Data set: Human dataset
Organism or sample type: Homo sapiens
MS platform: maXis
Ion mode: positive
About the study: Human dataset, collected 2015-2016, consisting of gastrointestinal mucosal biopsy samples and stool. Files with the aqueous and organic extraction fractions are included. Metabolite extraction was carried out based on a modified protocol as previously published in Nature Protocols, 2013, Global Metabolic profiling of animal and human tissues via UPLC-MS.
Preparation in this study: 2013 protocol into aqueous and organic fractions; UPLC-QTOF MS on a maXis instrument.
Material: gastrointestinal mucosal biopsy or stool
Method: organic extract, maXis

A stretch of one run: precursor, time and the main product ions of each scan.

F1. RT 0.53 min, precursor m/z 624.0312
strong (>30%): 622.029
medium (5-30%): 540.004
weak (<5%): 477.988 558.014 393.969 475.991 455.985 624.031

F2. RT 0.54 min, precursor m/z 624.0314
strong (>30%): 622.028
medium (5-30%): 540.004
weak (<5%): 477.987 558.014 393.969 475.991 624.031 455.985

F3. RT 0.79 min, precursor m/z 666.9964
strong (>30%): 622.026 623.022 540.002
medium (5-30%): 602.021 455.979 541.007 558.010 353.961 393.973 582.014 247.938 399.971 370.956 289.999 412.963 333.950 407.760 602.163 311.166 521.084 288.019 624.036

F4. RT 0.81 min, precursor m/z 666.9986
strong (>30%): 622.025
medium (5-30%): 623.029 602.025 540.008 471.748 477.993 602.099 241.959 281.908 365.308 309.817 477.139 333.957 488.719 622.132 256.060 637.971
weak (<5%): 368.025 602.998 67.948 583.026 633.931

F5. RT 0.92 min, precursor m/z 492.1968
strong (>30%): 172.043 190.053 285.126 303.137 379.112 302.049 208.063 284.039 283.130 266.029 301.142 397.124
medium (5-30%): 265.119 286.130 170.046 152.037 304.140 191.056 266.121 188.062 267.031 380.118

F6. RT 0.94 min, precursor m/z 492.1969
strong (>30%): 172.043 190.053 303.138 285.126 283.131 208.064 284.039 379.113 302.050
medium (5-30%): 266.029 265.121 397.124 301.140 170.047 286.129 173.046 152.038 283.999 304.139 188.057 284.135 266.123

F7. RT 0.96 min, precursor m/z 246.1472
strong (>30%): 136.072 151.075 170.046 188.057 160.079
medium (5-30%): 142.068 152.037 114.090 133.066 189.060 144.077 63.980 96.079 124.959
weak (<5%): 107.085 126.962 153.069 145.016 110.987 152.077 127.004 158.991

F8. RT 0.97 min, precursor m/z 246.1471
strong (>30%): 136.072 151.075 152.036 188.058 170.049 160.079 142.069
medium (5-30%): 114.092 199.116 133.062 168.032 206.068 153.068 153.038 185.013 115.094 203.082 141.077 190.109 110.070 132.104 162.994

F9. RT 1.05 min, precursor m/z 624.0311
strong (>30%): 622.028
medium (5-30%): 540.005 477.987
weak (<5%): 558.014 475.992 393.969 455.986 624.032

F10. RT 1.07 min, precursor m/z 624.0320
strong (>30%): 622.028
medium (5-30%): 540.004 477.987
weak (<5%): 558.015 393.969 455.986 475.992 624.030 331.953 415.971

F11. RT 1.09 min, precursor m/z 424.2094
strong (>30%): 198.042 216.053 234.064
medium (5-30%): 311.126 217.057 329.135 199.045 152.037 188.059 170.048 235.066
weak (<5%): 312.126 283.134 218.056 206.068

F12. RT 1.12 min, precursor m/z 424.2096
strong (>30%): 198.042 216.053 234.064
medium (5-30%): 311.126 199.046 170.048 217.057 329.136
weak (<5%): 152.037 188.057 235.066 206.067 200.045 312.125

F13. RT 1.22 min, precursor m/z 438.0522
strong (>30%): 299.100 214.014 172.043 232.024 281.093 297.109
medium (5-30%): 190.055 206.025 170.025 188.017 283.135 312.168 226.074 328.232 251.048 230.075 291.940 159.009 272.028 97.990 140.890 200.988

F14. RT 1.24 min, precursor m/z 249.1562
strong (>30%): 136.072
medium (5-30%): 137.077 115.957 150.974 175.117 144.101 177.023 134.968 184.902 205.930 165.992 154.079 133.965 187.055 119.942 200.909 201.030
weak (<5%): 185.100 236.120 110.099 156.888 157.970

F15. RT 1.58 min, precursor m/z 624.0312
strong (>30%): 622.028
medium (5-30%): 540.004 477.987
weak (<5%): 393.969 558.014 475.991 455.984 624.030 413.973

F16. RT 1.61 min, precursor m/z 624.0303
strong (>30%): 622.028
medium (5-30%): 540.004 477.987
weak (<5%): 558.013 475.991 393.969 455.985 415.969 624.032 413.975

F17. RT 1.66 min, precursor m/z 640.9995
strong (>30%): 602.018 603.017
medium (5-30%): 582.007 455.987 521.978 562.013 365.836 637.951 300.967 373.965 476.998 280.968 327.994 425.986 201.157 393.976 499.976 622.066 291.956 330.020 475.996 617.960

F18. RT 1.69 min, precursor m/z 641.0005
strong (>30%): 602.018
medium (5-30%): 582.013 540.006 603.017 604.024 455.972 518.001 538.004 331.944 502.003 435.964 329.962 276.984 297.672 178.969 199.040 622.011 436.990 209.025 511.073 603.951 301.150

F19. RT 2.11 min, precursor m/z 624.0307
strong (>30%): 622.029
medium (5-30%): 540.004 477.988
weak (<5%): 558.014 475.991 393.969 455.985 624.033

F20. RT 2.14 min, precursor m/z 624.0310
strong (>30%): 622.028
medium (5-30%): 540.004 477.987
weak (<5%): 558.014 393.969 475.991 455.985 624.031 331.951 413.974

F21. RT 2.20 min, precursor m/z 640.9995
strong (>30%): 602.020
medium (5-30%): 582.008 603.026 622.038 637.964 641.007 399.061 470.533 601.560 351.181 268.994 269.947 323.213 604.060 295.007 579.299 254.936 305.984 539.836 310.136 319.990 82.884

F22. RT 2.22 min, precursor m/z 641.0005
strong (>30%): 602.019
medium (5-30%): 603.018 582.013 540.007 541.994 518.009 617.957 252.931 431.745 311.943 359.172 394.003 165.112 295.198 550.664 622.009 373.976 396.861 567.125 170.969 309.972 393.966

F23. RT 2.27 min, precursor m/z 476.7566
strong (>30%): 110.071 237.133 166.059 227.099 258.141 209.140 240.130 223.154 427.220 210.141 276.159
medium (5-30%): 251.148 129.100 339.217 167.062 147.115 350.209 220.105 352.193 130.088 378.707 258.196

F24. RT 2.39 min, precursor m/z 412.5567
strong (>30%): 136.074 193.096 187.107 147.111
medium (5-30%): 129.103 276.153 258.144 185.125 271.175 130.090 102.053 313.222 110.071 279.097 254.145 167.116 384.256 119.051 200.140 166.060 209.095 247.935

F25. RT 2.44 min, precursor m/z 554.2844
strong (>30%): 157.133 185.127 256.163
medium (5-30%): 136.075 407.155 336.114 221.093 147.109 258.143 279.096 130.084 490.239 335.167 187.104 143.080 478.230 115.084 276.152 292.132 215.102 488.227 337.119

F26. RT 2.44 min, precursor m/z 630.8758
strong (>30%): 173.128 630.880 201.122
medium (5-30%): 313.178 129.100 147.112 248.159 255.116 198.124 174.135 136.072 475.275 202.117 249.165 371.235 425.257 300.186 230.108 471.324 586.356 376.215 602.754

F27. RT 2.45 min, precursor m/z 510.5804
strong (>30%): 136.074 110.071 175.118 488.280 304.158
medium (5-30%): 209.101 417.244 266.122 129.100 116.070 493.256 337.198 243.134 394.186 272.121 337.160 408.232 400.209 395.168 181.108 221.095 286.148

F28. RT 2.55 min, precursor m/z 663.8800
strong (>30%): 663.882 129.102 248.158
medium (5-30%): 130.083 147.111 492.293 183.114 602.018 413.196 230.149 622.026 362.246 182.123 145.057 130.102 242.107 655.869 655.377 155.082 300.191 623.339 270.136

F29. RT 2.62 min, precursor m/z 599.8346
strong (>30%): 248.159 492.291 127.085 330.161 413.202 197.126 155.080 294.176 526.283 492.792 169.130 217.080 240.094 414.205 252.098 129.102 361.247 285.153 181.086 444.269
medium (5-30%): 443.767 141.063

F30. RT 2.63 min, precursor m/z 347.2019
strong (>30%): 347.203
medium (5-30%): 191.004 147.114 295.150 200.008 266.869 177.939 129.099 147.082 220.997 163.085 133.892 101.952 131.078 167.069 183.091 120.103 233.109 165.094 231.095 211.116 131.098

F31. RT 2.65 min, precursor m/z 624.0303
strong (>30%): 622.028
medium (5-30%): 540.004
weak (<5%): 477.987 558.013 393.969 475.991 624.030 455.984

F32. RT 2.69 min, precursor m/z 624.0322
strong (>30%): 622.029
medium (5-30%): 540.004
weak (<5%): 477.988 558.014 475.992 393.969 413.975 455.985 624.033 331.952 415.970

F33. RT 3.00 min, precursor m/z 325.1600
strong (>30%): 193.081 183.061
medium (5-30%): 325.161 139.073 150.065 188.024 114.092 96.084 137.092 165.052 199.062 307.183 112.049 301.086 123.042 208.104 184.986 97.069 138.120 143.086 196.012 164.072

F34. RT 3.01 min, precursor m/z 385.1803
strong (>30%): 205.129
medium (5-30%): 178.118 206.134 139.073 183.059 181.079 193.078 256.121 229.071
weak (<5%): 185.076 311.174 251.124 165.048 197.117 309.172 183.152 211.104 184.149 231.044 266.142 123.079 123.041

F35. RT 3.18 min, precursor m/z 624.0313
strong (>30%): 622.028
medium (5-30%): 540.004 477.988
weak (<5%): 558.014 475.991 393.969 455.985 624.029 413.975 415.970

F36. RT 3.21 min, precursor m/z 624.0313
strong (>30%): 622.028
medium (5-30%): 540.004
weak (<5%): 477.988 558.014 393.969 475.991 455.985 624.030

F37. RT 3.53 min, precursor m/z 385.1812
strong (>30%): 255.118 179.102 121.061 183.063 181.081 256.121 207.029 189.022 123.044 225.038
medium (5-30%): 164.079 139.069 197.080 137.059 179.065 223.098 138.063 237.108 295.149 140.054 125.022 228.143

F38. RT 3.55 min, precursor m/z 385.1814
strong (>30%): 255.121 164.077 121.062 179.105 183.061 181.082 197.079 114.087 123.041
medium (5-30%): 179.066 137.054 165.056 189.021 165.083 331.143 311.147 237.106 163.075 271.127 239.131 145.045 207.027

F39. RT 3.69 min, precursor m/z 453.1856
strong (>30%): 453.187
medium (5-30%): 261.140 395.266 190.955 309.164 391.796 170.992 196.137 412.196 331.086 451.264 322.218 245.207 145.098 273.104 357.227 357.982 120.083 281.168 393.932 397.158 181.079

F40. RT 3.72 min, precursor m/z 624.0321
strong (>30%): 622.028
medium (5-30%): 540.004 477.987
weak (<5%): 558.014 393.968 455.985 475.991 624.030

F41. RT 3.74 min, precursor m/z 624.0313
strong (>30%): 622.028
medium (5-30%): 540.004
weak (<5%): 477.988 558.013 393.968 475.991 624.031 413.975 455.985 415.970

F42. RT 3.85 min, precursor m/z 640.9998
strong (>30%): 602.021
medium (5-30%): 582.009 106.970 347.796 338.996 195.105 387.230 123.086 149.092 396.089 175.029 419.179 248.076 626.352 145.059 210.819 269.937 273.006 393.979 494.803 126.119 210.069

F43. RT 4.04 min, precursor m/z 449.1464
strong (>30%): 393.084 337.022
medium (5-30%): 338.025 394.091 175.015 163.014 260.991 165.020 187.013 237.126 254.979 181.026 239.040
weak (<5%): 151.015 445.932 234.943 265.067 119.083 393.134 171.101 109.104 366.232

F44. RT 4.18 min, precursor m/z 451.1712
strong (>30%): 451.167 133.064 134.068
medium (5-30%): 331.214 105.068 135.073 189.023 99.977 191.020 405.188 103.056 206.055 353.106 295.188 331.959 317.088 321.168 411.059 211.004 163.070 280.123 119.083

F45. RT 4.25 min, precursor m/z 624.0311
strong (>30%): 622.029
medium (5-30%): 540.004 477.987
weak (<5%): 558.015 393.969 413.976 455.985 475.992 624.031 415.970

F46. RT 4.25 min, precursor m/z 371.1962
strong (>30%): 215.082 371.196 271.145
medium (5-30%): 272.149 255.120 247.927 253.132 235.121 297.990 323.989 269.935 159.022 244.076 355.947 290.982 136.936 254.137 242.934 216.087 135.115 208.978 228.973

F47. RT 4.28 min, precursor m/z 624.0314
strong (>30%): 622.028
medium (5-30%): 540.004
weak (<5%): 477.988 558.014 455.985 393.968 624.030 413.976

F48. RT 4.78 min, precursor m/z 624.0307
strong (>30%): 622.029
medium (5-30%): 540.004
weak (<5%): 477.987 558.015 393.968 475.992 455.984 413.975 624.030

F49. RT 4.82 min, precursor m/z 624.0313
strong (>30%): 622.028
medium (5-30%): 540.004 477.988
weak (<5%): 558.014 475.991 393.968 455.984 624.032

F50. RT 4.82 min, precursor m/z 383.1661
strong (>30%): 175.014 331.129
medium (5-30%): 275.065 231.075
weak (<5%): 227.045 147.116 332.133 101.057 193.024 342.181 313.119 181.025

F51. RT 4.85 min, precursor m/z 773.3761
strong (>30%): 331.130 387.192
medium (5-30%): 332.133 388.194 175.014 275.066 231.077
weak (<5%): 333.136 389.197

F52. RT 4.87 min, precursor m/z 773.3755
strong (>30%): 331.129 387.191
medium (5-30%): 332.129 175.012 437.189 275.065 409.170 388.198 231.079 453.187 331.189 184.077 215.028 438.199 292.877 231.110 349.061 389.198 543.899 462.154 654.750 333.139

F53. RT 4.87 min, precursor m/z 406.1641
strong (>30%): 175.015 331.129
medium (5-30%): 231.079 275.064 332.130 181.026 113.096 276.067 60.915 253.064 184.082 227.046 323.224 188.180 268.899 105.071 155.973 192.146 283.065 194.024 213.968 249.093

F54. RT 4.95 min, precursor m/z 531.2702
strong (>30%): 119.085
medium (5-30%): 133.064 263.125 135.079 120.088
weak (<5%): 118.085 107.084 111.043 264.127 117.069

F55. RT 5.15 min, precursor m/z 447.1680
strong (>30%): 391.106 335.042
medium (5-30%): 447.167 259.012 147.114 393.116 392.108 149.038 336.043 184.074 142.080 161.035 305.039 133.062 159.024 169.074 253.111 151.067 333.169 336.848 295.085 105.073

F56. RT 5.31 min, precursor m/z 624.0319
strong (>30%): 622.029
medium (5-30%): 540.005 477.987
weak (<5%): 558.014 393.968 475.992 455.985 624.034

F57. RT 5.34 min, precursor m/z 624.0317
strong (>30%): 622.028
medium (5-30%): 540.004
weak (<5%): 477.987 558.014 455.984 393.968 475.991 624.032

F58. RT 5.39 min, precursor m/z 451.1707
strong (>30%): 451.171 311.253
medium (5-30%): 341.234 313.207 393.238 154.945 297.124 242.071 448.204 397.181 179.979 293.129 312.256 262.098 305.025 283.277 303.188 191.139 323.218 388.663 449.254 137.099

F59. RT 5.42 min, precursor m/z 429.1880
strong (>30%): 133.065
medium (5-30%): 105.069 134.068 279.121
weak (<5%): 135.063 245.102 93.872 351.204 55.006 317.145 121.100 135.083 140.993 205.084 199.051 291.117 151.076 181.055 248.070 123.081 129.008 142.006

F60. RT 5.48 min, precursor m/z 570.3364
strong (>30%): 184.072 312.119
medium (5-30%): 104.107 256.095 239.088 412.215 299.110 226.083 313.151 124.995 355.182 301.138 335.190 354.165 381.167 135.081 213.043 217.073 219.081 414.087 175.100 157.085

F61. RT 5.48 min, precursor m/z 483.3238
strong (>30%): 184.073
medium (5-30%): 104.106 166.064 299.257 483.319 124.999 315.145 464.302 185.076 258.108 339.271 161.137 282.917
weak (<5%): 152.964 109.104 308.259 211.062 105.107 95.047 211.923 275.098 357.918

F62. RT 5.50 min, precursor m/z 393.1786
strong (>30%): 393.176
medium (5-30%): 184.076 310.970 181.094 327.169 308.000 206.921 276.984 250.021 391.289 163.019 338.985 193.087 201.027 289.071 137.099 165.084 178.906 211.059 233.067 170.995 241.103

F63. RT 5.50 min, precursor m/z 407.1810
strong (>30%): 407.183
medium (5-30%): 184.070 273.139 233.121 108.083 217.003 290.145 114.985 364.226 256.006 129.103 143.951 168.862 347.314 361.184 176.983 243.914 121.065 170.912 174.029 302.791 379.175
